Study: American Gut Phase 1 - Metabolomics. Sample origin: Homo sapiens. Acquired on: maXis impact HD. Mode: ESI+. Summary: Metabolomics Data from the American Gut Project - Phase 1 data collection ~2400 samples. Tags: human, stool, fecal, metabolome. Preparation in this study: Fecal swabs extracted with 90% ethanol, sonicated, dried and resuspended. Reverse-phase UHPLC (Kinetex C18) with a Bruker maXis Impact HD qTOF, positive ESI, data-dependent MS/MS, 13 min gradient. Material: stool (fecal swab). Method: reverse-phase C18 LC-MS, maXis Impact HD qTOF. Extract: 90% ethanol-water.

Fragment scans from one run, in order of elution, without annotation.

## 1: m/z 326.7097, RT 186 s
89.0596 100.0, 133.0864 69.2, 177.1113 35.4, 166.0890 13.5, 188.1020 10.7, 155.1010 10.4, 144.0765 10.4, 102.0672 10.1, 199.1268 9.5, 87.0429 8.8, 124.0814 8.4, 318.1936 8.2, 221.1378 8.1, 168.1075 8.1

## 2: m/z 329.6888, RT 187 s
89.0591 100.0, 144.0765 67.5, 133.0849 50.6, 177.1122 35.8, 188.1031 34.9, 166.0899 25.0, 232.1298 18.4, 210.1142 12.5, 283.1744 10.7, 319.2009 8.6, 199.0958 8.0, 107.0684 6.8, 121.0684 5.3, 221.1359 5.3

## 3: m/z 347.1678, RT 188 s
347.1697 100.0, 89.0598 80.8, 133.0852 61.4, 177.1101 42.7, 155.1003 31.9, 199.1239 28.7, 221.1402 17.3, 102.0665 15.2, 340.2035 12.0, 124.0810 11.9, 131.0689 9.0, 345.6571 6.6, 243.1560 6.0, 318.1954 5.9

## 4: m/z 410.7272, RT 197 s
89.0583 100.0, 133.0863 99.5, 103.0368 70.8, 177.1103 58.5, 402.2135 49.6, 195.0925 42.4, 144.0784 41.1, 188.1029 40.7, 151.0666 40.3, 147.0379 36.9, 408.2307 35.6, 103.0762 34.7, 181.0631 34.7, 166.0866 33.1

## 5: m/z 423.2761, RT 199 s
133.0852 100.0, 89.0592 97.2, 406.2512 52.0, 177.1117 44.7, 417.2403 38.4, 166.0897 38.1, 421.2229 34.4, 221.1365 28.1, 414.7639 26.1, 144.0772 26.1, 188.1031 26.0, 210.1162 24.5, 243.1525 21.5, 199.1252 18.8

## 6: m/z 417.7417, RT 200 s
89.0588 100.0, 133.0849 79.0, 188.1026 54.4, 144.0782 45.5, 166.0901 39.6, 177.1114 34.3, 210.1165 18.0, 221.1400 13.4, 155.0995 10.2, 199.1284 10.2, 294.1568 9.9, 232.1280 9.5, 134.0896 8.6, 87.0426 7.4

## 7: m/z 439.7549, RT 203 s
89.0591 100.0, 133.0851 93.1, 166.0905 62.9, 177.1122 52.1, 144.0753 45.5, 188.1046 44.0, 210.1179 27.4, 221.1395 25.6, 232.1275 25.2, 438.2417 21.4, 314.1613 19.2, 199.1201 19.1, 207.1142 15.9, 315.1689 13.4

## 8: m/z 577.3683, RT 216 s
133.0847 100.0, 89.0589 86.9, 568.8572 63.4, 571.3324 62.8, 577.3685 44.5, 571.8389 38.1, 177.1118 37.6, 221.1394 26.4, 569.3613 20.1, 210.1173 18.7, 276.1532 18.4, 166.0902 17.4, 254.1404 16.2, 575.3066 16.2

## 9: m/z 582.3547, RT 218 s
133.0852 100.0, 89.0590 67.7, 177.1116 62.7, 221.1387 35.2, 199.1257 31.5, 155.0989 21.2, 265.1649 17.2, 243.1517 15.9, 124.0811 10.6, 579.8436 10.4, 87.0426 9.7, 102.0680 9.2, 134.0891 8.9, 178.1155 8.4

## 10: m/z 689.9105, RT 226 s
133.0850 100.0, 689.9144 84.8, 89.0600 61.8, 177.1120 53.6, 687.4337 21.0, 678.9191 18.2, 681.8992 17.6, 687.9348 17.0, 681.3978 16.5, 221.1411 14.4, 265.1653 13.5, 243.1486 13.3, 124.0808 12.2, 309.1928 11.2

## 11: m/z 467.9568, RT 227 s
133.0851 100.0, 89.0584 69.1, 177.1120 58.5, 166.0895 21.6, 188.1041 21.0, 221.1385 20.9, 102.0666 19.3, 124.0803 16.9, 155.0975 14.6, 80.0537 13.6, 144.0778 13.0, 215.1267 13.0, 199.1241 12.6, 232.1294 10.3

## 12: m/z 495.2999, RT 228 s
414.3367 100.0, 396.3269 48.9, 415.3386 27.9, 133.0867 24.8, 89.0600 22.8, 397.3295 18.7, 166.0923 13.2, 495.2981 12.2, 177.1098 11.3, 144.0773 10.0, 188.1040 9.2, 232.1289 8.6, 210.1166 7.5, 221.1375 7.3

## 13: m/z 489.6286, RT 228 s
133.0851 100.0, 89.0584 85.7, 177.1122 58.7, 166.0910 46.5, 188.1031 43.3, 414.3405 35.4, 221.1397 28.6, 144.0779 27.4, 243.1492 26.0, 175.0909 24.9, 210.1184 23.9, 87.0443 22.3, 232.1287 18.2, 199.1199 17.4

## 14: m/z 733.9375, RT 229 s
733.9415 100.0, 133.0846 67.8, 89.0596 46.9, 731.4647 46.8, 177.1111 46.2, 731.9661 23.8, 144.0777 21.7, 731.3796 18.9, 124.0849 17.9, 725.4299 16.6, 117.0884 13.0, 221.1384 12.8, 722.9293 11.9, 726.4376 11.4

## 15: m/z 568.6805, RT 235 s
133.0851 100.0, 89.0595 90.9, 177.1119 53.5, 124.0801 43.4, 221.1379 41.3, 188.1046 40.9, 564.9932 30.2, 265.1660 28.2, 166.0884 28.0, 210.1158 22.1, 144.0784 17.9, 232.1278 17.7, 80.0557 16.0, 175.0963 14.7

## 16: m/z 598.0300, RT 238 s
89.0588 100.0, 133.0849 87.4, 177.1105 42.9, 102.0660 27.7, 243.1512 25.2, 144.0770 21.9, 146.0939 19.4, 221.1361 17.7, 166.0898 17.5, 124.0804 13.9, 287.1707 13.5, 134.0910 12.2, 199.1281 12.0, 155.0980 11.6

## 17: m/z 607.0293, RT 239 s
89.0591 100.0, 133.0851 95.8, 221.1374 66.2, 177.1127 48.6, 102.0686 28.3, 155.1002 23.2, 303.1710 21.1, 180.1026 20.0, 168.1069 17.1, 265.1611 13.6, 131.0655 12.0, 124.0780 11.7, 604.3360 11.5, 254.1472 11.2

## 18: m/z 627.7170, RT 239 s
133.0850 100.0, 89.0585 97.8, 254.1492 34.4, 177.1098 34.0, 146.0920 20.9, 87.0464 19.8, 622.3964 19.8, 215.1264 19.4, 625.7452 18.9, 199.1259 18.0, 124.0823 16.9, 303.1717 16.7, 621.7114 16.2, 232.1354 16.0

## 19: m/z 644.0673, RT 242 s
133.0848 100.0, 89.0580 45.3, 144.0753 45.0, 168.1093 27.3, 177.1103 25.2, 221.1385 22.0, 243.1488 22.0, 232.1303 19.6, 637.0514 16.4, 642.2863 15.8, 642.0522 15.0, 166.0874 14.7, 636.3923 13.1, 277.1523 12.3

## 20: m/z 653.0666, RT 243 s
133.0850 100.0, 89.0587 81.1, 177.1125 71.0, 221.1398 43.4, 124.0801 37.8, 199.1263 36.0, 80.0552 29.0, 155.0971 23.4, 87.0428 22.3, 649.4105 21.4, 190.1215 19.3, 146.0950 15.3, 243.1525 14.1, 166.0983 12.4

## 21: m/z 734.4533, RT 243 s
734.4558 100.0, 215.1264 69.9, 89.0584 26.1, 732.4152 24.4, 717.4188 21.7, 221.1416 17.7, 407.1567 13.0, 216.1301 12.5, 259.1546 12.2, 343.1837 12.2, 203.1339 11.9, 449.2403 11.9, 491.2168 11.6, 441.1694 11.3

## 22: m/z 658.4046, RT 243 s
89.0591 100.0, 133.0871 71.7, 177.1151 43.8, 87.0429 26.6, 650.4212 22.9, 251.0800 20.5, 263.8285 19.2, 199.1237 18.2, 109.0578 17.2, 213.1422 16.8, 221.1365 16.5, 650.8484 16.5, 168.1107 15.5, 228.1048 14.8

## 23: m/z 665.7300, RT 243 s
177.1145 100.0, 89.0602 95.1, 221.1389 81.8, 133.0851 79.6, 155.1019 53.5, 124.0805 31.9, 102.0648 28.9, 199.1289 28.6, 87.0429 24.9, 188.1059 19.5, 254.1437 17.9, 663.3500 17.9, 646.3488 17.0, 293.8676 16.4

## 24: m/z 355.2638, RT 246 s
355.2641 100.0, 147.1178 11.8, 213.1619 9.7, 353.2889 9.4, 171.1139 7.9, 145.0996 7.7, 143.0847 6.8, 301.2186 6.8, 320.3464 6.6, 119.0848 6.2, 161.1289 6.0, 175.1425 6.0, 195.1367 5.5, 308.1594 5.5

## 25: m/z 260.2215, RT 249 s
260.2228 100.0, 81.0687 7.4, 107.0473 6.8, 206.1105 6.1, 214.2199 5.8, 176.1208 4.4, 196.0670 4.3, 199.1341 4.3, 245.1037 3.5, 163.1481 3.4, 129.0063 3.0, 205.1765 3.0, 252.1162 3.0, 88.0749 2.7

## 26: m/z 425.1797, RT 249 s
425.1844 100.0, 371.2570 42.7, 407.2707 40.9, 223.1319 23.6, 305.1244 23.6, 365.1540 23.6, 147.1158 22.7, 389.2775 22.3, 105.0686 20.9, 117.0899 20.9, 225.1652 20.9, 132.0827 19.5, 325.2567 19.5, 163.1152 18.6

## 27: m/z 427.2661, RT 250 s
425.1838 100.0, 408.2774 51.6, 155.8534 45.1, 375.2093 44.1, 79.0568 43.0, 310.1672 43.0, 400.7422 43.0, 265.1753 41.9, 388.1784 40.9, 376.2345 39.8, 425.2837 39.8, 140.0825 38.7, 233.1032 38.7, 223.0705 37.6

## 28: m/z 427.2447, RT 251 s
425.1803 100.0, 365.1895 41.6, 166.0820 40.9, 213.1668 34.9, 307.1587 30.2, 165.1311 24.2, 218.0790 24.2, 239.1534 24.2, 241.0909 24.2, 425.3054 24.2, 173.1166 23.5, 372.2572 22.8, 425.2744 22.1, 367.1830 21.5

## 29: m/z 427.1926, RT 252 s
427.1977 100.0, 387.2019 12.6, 165.1298 11.1, 424.2852 10.9, 425.2551 10.9, 355.2620 10.4, 373.2727 9.9, 80.0526 9.0, 246.0870 8.7, 107.0894 8.2, 153.0918 8.0, 186.9960 8.0, 249.1884 8.0, 313.1638 7.7

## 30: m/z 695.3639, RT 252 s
280.1175 100.0, 405.2054 40.7, 281.1196 32.0, 343.1614 22.9, 210.1098 18.1, 133.0846 15.8, 695.3600 15.1, 407.2098 14.2, 427.1916 12.8, 406.2073 11.7, 675.3455 10.3, 387.1998 9.6, 104.1225 9.4, 693.3293 9.4

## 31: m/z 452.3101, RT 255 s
452.3113 100.0, 406.3076 16.7, 156.0781 11.8, 391.2202 7.2, 297.2545 6.9, 89.0581 6.8, 305.1232 6.8, 271.1735 6.6, 450.2924 6.6, 449.2561 6.4, 291.2021 6.0, 407.3187 5.8, 448.1768 5.7, 446.2478 5.5

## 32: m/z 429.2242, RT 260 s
429.2276 100.0, 427.2065 31.4, 187.1483 19.0, 309.1526 15.7, 144.0727 11.2, 355.6591 10.9, 116.0686 10.6, 420.4312 10.4, 125.0990 10.1, 345.1783 9.5, 351.1211 9.5, 427.2531 9.5, 137.0928 9.2, 213.1638 9.2

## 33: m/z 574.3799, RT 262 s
143.1053 100.0, 574.3813 66.9, 572.3196 30.3, 89.0583 24.4, 557.3526 19.4, 133.0852 14.2, 131.0865 8.9, 571.2553 8.9, 90.0452 8.7, 306.1638 8.7, 309.2038 8.5, 443.2139 8.1, 169.0305 7.8, 75.1094 7.4

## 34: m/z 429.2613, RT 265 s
429.2621 100.0, 427.2403 22.4, 427.1895 9.7, 311.1841 2.6, 412.1695 2.3, 307.0296 2.3, 411.1793 2.0, 177.1176 1.9, 249.1843 1.9, 256.0734 1.9, 410.2542 1.8, 426.2497 1.8, 130.0771 1.8, 284.1527 1.8

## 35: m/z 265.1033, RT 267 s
265.1038 100.0, 120.0798 16.2, 190.9505 9.8, 154.0862 9.0, 263.2674 9.0, 251.1408 8.5, 216.0947 8.0, 219.1809 7.7, 262.1491 7.7, 194.9953 6.2, 263.1564 6.2, 232.1241 5.9, 158.0227 5.4, 223.1166 5.2

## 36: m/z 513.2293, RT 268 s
513.2347 100.0, 511.2495 19.9, 453.2072 16.4, 511.2088 16.4, 187.0607 14.0, 511.3197 14.0, 387.2196 13.1, 497.3242 13.1, 511.3520 11.9, 115.0522 11.0, 128.9664 10.7, 406.8742 10.7, 80.0543 10.4, 144.0473 10.4

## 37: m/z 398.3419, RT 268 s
398.3432 100.0, 200.1710 11.0, 277.1383 9.2, 93.0708 8.8, 189.0869 5.2, 259.1406 5.2, 268.0832 5.2, 323.7320 5.2, 377.0923 5.2, 121.0998 4.9, 272.1869 4.9, 365.1627 4.8, 303.1919 4.6, 197.1497 4.5

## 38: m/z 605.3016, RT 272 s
289.1562 100.0, 605.2967 76.5, 291.1686 50.3, 166.0850 46.9, 148.0773 30.6, 229.1309 24.1, 293.1870 22.4, 271.1444 21.8, 199.1384 18.7, 292.1923 18.0, 591.3101 16.3, 168.1044 15.0, 95.0460 13.9, 207.7855 13.3

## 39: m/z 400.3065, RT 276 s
398.3403 100.0, 200.1636 53.1, 385.3076 14.4, 207.0291 5.2, 352.2572 4.9, 123.0478 4.7, 158.1129 4.7, 228.1886 4.7, 274.0514 4.4, 114.0962 4.3, 249.0880 4.3, 249.9663 4.3, 151.1146 4.1, 159.1188 4.1

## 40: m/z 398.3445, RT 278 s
398.3412 100.0, 200.1635 15.7, 263.0325 3.3, 303.1623 3.2, 187.1111 3.0, 127.9894 2.9, 247.1125 2.7, 265.1091 2.6, 158.0859 2.5, 383.2911 2.5, 338.2948 2.4, 214.1687 2.1, 333.2047 2.1, 367.0044 2.1

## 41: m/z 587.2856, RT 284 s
587.2885 100.0, 299.1382 69.5, 300.1406 21.1, 256.1153 13.1, 133.0907 12.5, 301.1467 10.2, 89.0604 7.8, 240.1302 7.5, 585.2924 7.4, 454.2274 6.6, 243.1968 6.5, 287.1396 6.5, 348.2025 6.5, 177.1169 6.2

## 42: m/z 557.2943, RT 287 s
557.2922 100.0, 555.2449 16.7, 541.4004 15.2, 233.1755 14.5, 117.0881 9.6, 542.4048 8.8, 555.2946 8.8, 131.0685 8.1, 133.0852 8.1, 431.7017 7.5, 537.3329 7.5, 165.1114 7.1, 349.1489 6.8, 259.1091 6.6

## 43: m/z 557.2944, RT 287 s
557.2948 100.0, 555.3136 12.8, 555.3434 12.2, 131.0710 11.3, 233.1750 9.8, 555.2563 7.8, 295.1874 7.5, 554.3465 7.3, 522.3146 7.1, 515.2708 6.7, 476.3307 6.5, 129.0553 6.3, 277.0908 6.3, 521.0000 6.3

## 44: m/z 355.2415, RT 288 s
355.2468 100.0, 109.0995 8.2, 159.1119 8.2, 122.1088 7.5, 133.0994 7.3, 337.1877 6.6, 171.1206 6.0, 81.0691 5.6, 98.9824 5.4, 113.0760 5.3, 197.0977 5.3, 201.1676 5.3, 107.0857 5.1, 235.1355 5.1

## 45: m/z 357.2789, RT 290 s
357.2803 100.0, 81.0699 12.6, 355.2393 11.9, 121.1029 10.2, 341.2805 10.2, 117.0679 9.4, 201.1592 9.4, 202.1703 9.2, 326.6707 8.7, 195.1293 8.1, 248.1815 7.2, 83.0859 6.8, 167.1115 6.8, 235.1020 6.8

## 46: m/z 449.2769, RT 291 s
153.0406 100.0, 449.2760 63.2, 431.2665 24.1, 414.2992 22.2, 279.2285 20.7, 351.2091 14.6, 154.0250 10.4, 430.2997 8.5, 147.1189 7.9, 429.2503 7.9, 297.2404 7.7, 432.2559 7.6, 415.2969 7.2, 261.2274 6.5

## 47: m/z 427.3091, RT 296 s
171.1376 100.0, 409.2788 15.3, 172.1417 13.8, 410.2817 4.4

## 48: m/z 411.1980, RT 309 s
411.2000 100.0, 351.1790 21.4, 409.2178 11.9, 291.1526 4.6, 107.0866 4.3, 149.1331 4.2, 171.1353 3.8, 174.1087 3.2, 373.2682 3.0, 375.2509 2.8, 94.0738 2.7, 279.2299 2.7, 253.2072 2.6, 391.2551 2.6

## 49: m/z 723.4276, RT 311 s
411.2502 100.0, 412.2550 28.8, 413.2636 13.2, 429.2560 5.4, 390.2776 4.7

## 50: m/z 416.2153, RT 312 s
119.0851 100.0, 135.0793 18.9, 120.0886 10.6, 281.1362 4.4

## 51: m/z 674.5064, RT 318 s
674.5070 100.0, 359.1538 49.8, 117.0901 43.4, 175.1316 42.3, 657.4743 31.2, 357.1479 30.1, 143.0832 19.0, 103.0737 17.6, 131.0728 16.8, 671.3223 16.5, 133.0705 15.1, 234.1908 15.1, 336.1872 14.0, 582.3517 13.6

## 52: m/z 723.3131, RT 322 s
415.2849 100.0, 357.2762 99.6, 723.3174 67.7, 410.3266 43.7, 358.2822 30.8, 721.4198 25.0, 375.2900 21.8, 663.3016 18.6, 721.3021 18.2, 433.2879 17.8, 281.1865 16.5, 133.0873 16.3, 703.2982 15.4, 413.2649 15.2

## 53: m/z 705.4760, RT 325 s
357.2785 100.0, 358.2820 27.7, 355.2618 11.4, 373.2736 10.1, 375.2895 8.3, 339.2664 6.3, 215.1778 4.3

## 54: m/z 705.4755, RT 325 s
357.2781 100.0, 373.2728 47.0, 355.2629 42.7, 358.2814 25.2, 374.2758 13.6, 337.2523 13.5, 356.2662 12.5, 339.2674 7.8, 375.2871 7.2, 338.2553 4.8, 215.1770 4.4, 247.1694 4.3, 261.1841 4.1

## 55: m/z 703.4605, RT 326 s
373.2732 100.0, 355.2630 96.9, 357.2796 83.2, 337.2516 38.8, 356.2649 31.4, 358.2809 25.3, 374.2759 24.6, 375.2906 10.1, 339.2675 9.8, 338.2561 8.7, 213.1629 8.4, 319.2411 7.5, 225.1630 6.5, 221.1510 5.3

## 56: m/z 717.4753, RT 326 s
373.2739 100.0, 355.2621 94.6, 357.2798 65.8, 356.2653 30.0, 337.2521 27.7, 374.2754 16.0, 338.2547 10.2, 358.2871 8.0, 375.2846 7.1, 221.1539 6.0, 339.2677 5.4, 211.1485 5.3, 167.1073 5.2, 319.2401 5.2

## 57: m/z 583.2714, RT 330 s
583.2776 100.0, 581.2947 99.6, 523.2537 29.8, 171.1382 24.1, 521.2736 20.8, 463.2307 19.1, 461.2526 13.5, 172.1480 6.9, 522.2775 6.0, 524.2589 5.7, 119.0847 5.1, 343.1902 5.1, 89.0590 4.8, 201.1613 4.8

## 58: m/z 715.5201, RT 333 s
175.1325 100.0, 117.0892 61.7, 371.1630 61.2, 715.5267 51.8, 233.1745 23.6, 291.2141 19.3, 713.3319 16.7, 405.1698 13.6, 176.1341 12.4, 349.2620 12.4, 251.1865 11.6, 357.2825 11.6, 712.3665 9.9, 309.2256 9.7

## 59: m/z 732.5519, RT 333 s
732.5574 100.0, 715.5077 58.9, 175.1329 45.7, 233.0709 34.7, 89.0671 27.2, 729.3591 27.2, 131.0692 26.6, 722.4108 26.0, 233.1765 25.4, 311.2014 25.4, 659.3657 25.4, 728.0673 24.9, 729.5266 23.7, 371.2169 23.1

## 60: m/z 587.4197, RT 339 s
199.1690 100.0, 569.3896 15.8, 200.1732 13.8, 587.4213 13.5, 133.0856 5.8, 89.0590 4.5, 570.3910 4.5

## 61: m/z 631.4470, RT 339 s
199.1690 100.0, 631.4462 17.6, 200.1725 13.4, 613.4150 11.3, 133.0849 6.5, 89.0590 5.4, 614.4192 4.6

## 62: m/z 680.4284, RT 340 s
680.4282 100.0, 507.2776 3.1, 199.1713 1.9

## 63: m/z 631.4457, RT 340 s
199.1688 100.0, 631.4453 15.7, 200.1728 13.3, 613.4152 12.3, 133.0852 6.5, 89.0601 5.1, 614.4231 4.1

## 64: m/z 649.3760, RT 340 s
649.3790 100.0, 646.4286 4.4, 199.1689 4.2, 591.3693 4.2, 287.1901 3.3, 227.2002 2.9, 592.3942 2.9, 131.0822 2.4, 345.2061 2.4, 200.1700 2.3, 227.1810 2.2, 133.0867 2.0, 589.3467 1.8, 119.0878 1.8

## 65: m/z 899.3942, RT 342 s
899.3961 100.0, 897.4124 24.6, 839.3813 22.7, 820.5928 11.7, 896.3912 11.3, 895.4061 8.3, 145.1035 7.7, 121.1028 7.4, 155.0857 7.3, 837.3757 7.2, 133.0830 6.9, 838.3892 6.7, 168.0911 6.6, 199.1694 6.6

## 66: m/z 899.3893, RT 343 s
899.3928 100.0, 897.4109 39.9, 839.3757 17.7, 337.2150 14.8, 193.1023 13.9, 837.3932 12.8, 457.2716 11.6, 168.1005 10.2, 278.1978 9.1, 818.3789 9.1, 821.5859 9.1, 838.3903 7.8, 211.1468 7.3, 237.9958 7.3

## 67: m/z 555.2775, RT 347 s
555.2806 100.0, 495.2596 41.7, 553.2983 23.7, 177.1294 20.5, 496.2565 14.3, 375.2233 12.8, 435.2345 12.3, 133.0857 11.9, 149.1337 11.9, 89.0570 11.4, 134.1039 10.9, 220.0957 9.9, 377.2286 9.6, 352.2281 9.1

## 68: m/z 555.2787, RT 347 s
555.2808 100.0, 495.2571 27.1, 496.2525 10.8, 133.0997 10.6, 117.0675 10.1, 553.3074 9.4, 544.3172 8.9, 177.1208 7.5, 281.2523 7.1, 235.1422 7.0, 379.1578 6.8, 379.1869 6.5, 314.2178 6.1, 145.0830 6.0

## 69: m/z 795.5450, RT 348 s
795.5466 100.0, 793.5676 4.8, 177.1098 4.4, 793.4830 4.4, 791.5802 4.2, 89.0588 3.5, 674.3505 3.3, 737.3704 2.9, 694.4812 2.6, 175.1328 2.5, 218.1015 2.5, 793.2816 2.2, 87.0464 2.2, 271.1527 2.2

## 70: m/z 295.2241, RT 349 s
295.2208 100.0, 125.1380 14.4, 237.2271 12.5, 275.2185 10.8, 125.1023 10.5, 220.2114 10.5, 131.0854 10.2, 129.0904 9.2, 256.2545 9.2, 279.2239 9.2, 111.0791 8.2, 121.1020 7.9, 135.1173 7.9, 199.1716 7.5

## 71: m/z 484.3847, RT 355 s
467.3592 100.0, 484.3856 70.3, 327.2007 47.5, 89.0591 39.6, 133.0852 35.0, 468.3615 23.5, 177.1109 16.3, 85.0997 10.8, 229.2184 8.3, 328.2023 7.2, 90.0617 6.2, 273.2427 5.7, 141.1624 5.7, 221.1374 5.6

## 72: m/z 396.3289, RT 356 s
379.3046 100.0, 89.0578 43.5, 380.3071 30.4, 177.1096 20.9, 239.1487 18.3, 141.1645 12.9, 185.1886 9.6, 133.0810 9.2, 185.0275 8.2, 170.9781 8.0, 229.2259 7.2, 265.2329 6.8, 382.2978 6.8, 265.2517 5.8

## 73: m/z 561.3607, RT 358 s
561.3625 100.0, 512.3177 9.5, 559.3630 9.3, 559.6749 9.0, 133.0855 8.2, 177.1069 7.9, 558.3956 6.9, 558.3534 5.5, 510.8507 4.8, 512.8572 4.8, 282.1862 4.6, 407.2069 4.6, 507.3587 4.5, 349.2573 4.4

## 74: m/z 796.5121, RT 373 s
796.5124 100.0, 793.4776 7.4, 793.9793 5.4, 794.4827 2.9, 595.3306 2.7, 792.5590 2.6, 227.1997 2.1, 133.0854 2.1, 228.2034 1.9, 794.9778 1.4, 793.5594 1.3

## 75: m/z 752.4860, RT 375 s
752.4869 100.0, 551.3035 3.0, 227.1997 2.7, 133.0863 2.0, 749.9539 1.9, 89.0590 1.8, 749.4548 1.7, 228.2024 1.5

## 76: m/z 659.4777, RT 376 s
227.2005 100.0, 659.4772 20.2, 228.2042 16.5, 641.4481 11.9, 133.0856 7.4, 89.0591 4.8, 642.4496 4.3

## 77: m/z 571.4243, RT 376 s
227.2007 100.0, 228.2040 16.5, 553.3956 15.7, 571.4249 9.4, 133.0853 4.9, 554.3990 4.9, 89.0591 4.6

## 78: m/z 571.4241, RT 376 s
227.2003 100.0, 553.3945 21.5, 228.2039 15.6, 571.4243 13.2, 554.3976 6.5, 133.0853 5.0

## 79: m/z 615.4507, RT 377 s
227.2005 100.0, 228.2040 16.7, 615.4509 13.1, 597.4210 11.3, 133.0854 5.7, 89.0589 4.7, 598.4237 4.5

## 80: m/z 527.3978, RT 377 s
227.2004 100.0, 228.2040 17.4, 509.3687 17.1, 527.3984 5.3, 510.3723 4.6, 133.0856 4.0

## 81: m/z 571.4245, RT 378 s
227.2007 100.0, 228.2041 14.5, 553.3945 12.4, 571.4240 8.4, 554.3980 4.4

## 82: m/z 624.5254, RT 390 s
323.2554 100.0, 324.2589 19.9, 622.0288 18.9

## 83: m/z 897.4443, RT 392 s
897.4499 100.0, 895.4675 24.5, 837.4263 17.7, 838.4267 11.9, 657.3614 11.4, 777.4043 7.6, 893.5807 7.5, 717.3829 7.1, 597.3428 5.5, 894.5743 4.7, 537.3235 4.5, 173.1334 4.4, 477.2942 4.3, 895.5841 3.9

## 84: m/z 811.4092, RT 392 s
811.4129 100.0, 809.4323 37.4, 751.3885 23.8, 752.3873 13.9, 809.5223 12.3, 691.3675 10.8, 631.3478 8.3, 571.3245 7.3, 451.2832 6.9, 749.4138 6.9, 509.3243 6.6, 807.4875 6.2, 808.5372 6.2, 807.5409 6.1

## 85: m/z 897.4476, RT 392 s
897.4480 100.0, 895.4645 23.0, 837.4273 15.2, 893.4521 7.0, 537.3163 6.1, 838.4370 5.9, 657.3558 5.8, 893.5830 5.5, 894.5732 4.7, 894.4672 4.7, 777.4094 4.4, 778.4145 4.4, 597.3473 3.7, 717.3741 3.6

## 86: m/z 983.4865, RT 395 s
983.4849 100.0, 981.5022 29.1, 923.4601 15.5, 743.3970 9.8, 979.4960 8.8, 803.4254 7.4, 683.3831 6.4, 981.6411 5.9, 563.3353 5.8, 861.4587 5.7, 147.1134 5.6, 863.4498 5.1, 623.3436 5.0, 624.3541 4.4

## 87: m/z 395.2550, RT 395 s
395.2537 100.0, 355.1879 8.1, 393.3392 7.4, 132.1024 7.3, 393.2226 6.6, 336.1763 6.1, 350.3549 5.3, 335.2207 5.0, 292.2444 4.7, 379.2282 4.7, 351.3236 4.4, 212.0453 4.3, 217.1962 4.2, 294.2710 3.9

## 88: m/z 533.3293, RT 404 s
533.3324 100.0, 255.2309 58.6, 531.3925 26.9, 531.3577 16.8, 227.2006 16.6, 89.0606 13.9, 133.0860 11.7, 530.2983 9.6, 531.3102 8.5, 256.2335 7.8, 522.8447 5.8, 211.2061 5.2, 102.0676 4.4, 188.1021 3.8

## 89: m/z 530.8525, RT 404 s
255.2318 100.0, 529.2986 90.2, 256.2349 19.0, 89.0572 16.2, 133.0871 13.7, 177.1120 12.8, 530.8554 10.6, 457.2732 9.7, 522.8361 8.3, 293.2011 7.0, 155.0969 5.9, 211.2121 5.7, 210.1215 5.2, 381.7535 5.0

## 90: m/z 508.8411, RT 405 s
227.2001 100.0, 255.2310 66.6, 256.2350 11.6, 228.2035 10.6, 133.0845 8.3, 507.2921 5.7, 177.1138 4.1

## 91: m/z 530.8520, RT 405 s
255.2318 100.0, 529.3004 59.1, 530.8526 17.3, 522.3388 11.9, 256.2373 11.8, 457.2718 10.1, 243.1505 7.5, 133.0880 6.6, 320.1835 5.9, 522.8573 5.9, 81.0695 5.6, 210.1246 5.4, 177.1098 4.9, 293.2126 4.9
